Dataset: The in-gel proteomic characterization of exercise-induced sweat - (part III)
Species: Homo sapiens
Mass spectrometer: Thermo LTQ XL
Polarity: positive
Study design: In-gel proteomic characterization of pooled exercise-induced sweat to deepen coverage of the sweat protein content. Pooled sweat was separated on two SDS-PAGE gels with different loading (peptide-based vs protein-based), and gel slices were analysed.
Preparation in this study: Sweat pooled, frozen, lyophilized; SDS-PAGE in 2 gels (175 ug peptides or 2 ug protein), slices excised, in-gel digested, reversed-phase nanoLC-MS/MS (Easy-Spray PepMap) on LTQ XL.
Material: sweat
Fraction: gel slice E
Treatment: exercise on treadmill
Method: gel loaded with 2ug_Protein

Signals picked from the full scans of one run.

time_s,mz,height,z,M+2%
616,539.931,3.5e5,-,-
647,653.924,4.4e5,1,-
655,670.950,4.4e5,-,-
663,923.877,3.3e5,1,-
670,784.943,3.5e5,1,3
670,1054.897,3.1e5,1,8
678,1324.851,3.8e5,1,13
878,782.378,3.6e5,1,9
960,573.336,6.7e5,1,6
988,551.354,1.3e6,1,5
1017,829.342,2.8e6,1,8
1017,537.310,5.4e5,1,4
1024,515.328,3.4e6,1,3
1024,851.324,7.2e5,-,-
1031,846.430,3.0e5,-,-
1052,445.241,5.1e5,1,-
1066,423.259,1.5e6,1,-
1162,564.766,6.4e5,2,-
1162,513.313,3.5e5,1,-
1185,808.350,4.7e5,1,-
1199,630.356,5.5e6,1,5
1199,652.338,7.3e5,1,8
1199,403.229,5.7e5,1,-
1199,666.300,3.4e5,3,-
1221,660.969,1.1e6,3,-
1227,559.791,2.1e6,2,-
1227,1118.576,8.1e5,1,-
1227,635.332,4.8e5,3,-
1227,531.302,4.7e5,1,-
1227,711.392,3.7e5,1,8
1227,477.002,3.6e5,-,-
1234,511.940,3.9e6,-,-
1234,476.751,2.9e5,2,-
1241,476.231,7.4e5,-,-
1241,475.980,7.1e5,2,-
1262,569.246,5.6e5,2,-
1270,681.849,7.0e5,2,-
1277,523.284,7.2e5,2,-
1284,1045.562,9.4e5,1,15
1284,758.414,6.1e5,1,8
